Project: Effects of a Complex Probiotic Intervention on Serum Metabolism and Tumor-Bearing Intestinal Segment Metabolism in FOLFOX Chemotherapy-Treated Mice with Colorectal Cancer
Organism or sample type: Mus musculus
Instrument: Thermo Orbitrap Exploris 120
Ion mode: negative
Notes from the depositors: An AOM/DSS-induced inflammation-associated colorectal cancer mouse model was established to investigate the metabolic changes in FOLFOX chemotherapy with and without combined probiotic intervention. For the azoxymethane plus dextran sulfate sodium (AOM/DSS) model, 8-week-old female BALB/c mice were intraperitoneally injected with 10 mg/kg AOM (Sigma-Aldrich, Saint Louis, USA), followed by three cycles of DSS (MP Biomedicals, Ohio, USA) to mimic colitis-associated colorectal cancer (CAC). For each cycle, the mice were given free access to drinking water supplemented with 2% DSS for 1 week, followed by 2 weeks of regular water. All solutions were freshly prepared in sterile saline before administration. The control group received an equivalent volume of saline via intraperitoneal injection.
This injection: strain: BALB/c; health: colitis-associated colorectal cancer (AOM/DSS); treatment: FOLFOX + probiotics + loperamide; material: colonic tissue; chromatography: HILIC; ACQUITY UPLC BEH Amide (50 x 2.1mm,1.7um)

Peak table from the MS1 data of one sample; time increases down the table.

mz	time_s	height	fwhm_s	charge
317.027	259	4.3e5	3	-
370.923	259	3.2e5	3	-
176.956	259	2.8e5	5	-
274.933	259	2.1e5	5	-
332.938	259	1.8e5	3	-
258.959	259	1.7e5	4	-
352.912	259	1.6e5	3	-
581.085	259	1.4e5	3	-
436.986	260	2.6e5	6	-
549.061	260	3.0e5	4	-
189.003	261	8.5e5	3	-
362.049	261	6.6e5	6	1
289.114	262	1.3e6	3	1
311.096	262	2.9e5	3	-
549.143	262	2.2e5	3	-
271.104	262	1.5e5	3	-
610.111	263	4.1e5	3	1
359.973	263	1.6e5	8	-
242.964	263	1.4e5	7	-
201.025	263	9.4e5	26	-
640.138	263	7.2e5	3	1
203.023	263	1.4e5	27	-
372.969	264	6.3e5	7	-
447.061	264	6.2e5	4	-
293.996	264	6.1e5	7	-
463.035	264	2.1e5	3	-
480.998	264	2.0e5	5	-
371.973	264	1.7e5	7	-
545.038	264	1.5e5	5	-
343.999	265	4.1e5	8	-
579.023	265	3.1e5	3	-
370.998	265	2.9e5	8	-
337.039	265	2.1e5	6	-
385.006	265	1.8e5	6	-
707.090	265	1.7e5	4	-
349.016	265	1.4e6	3	1
541.032	265	1.0e6	3	1
341.024	265	9.7e5	12	-
685.108	265	6.3e5	4	1
258.037	265	4.8e5	6	-
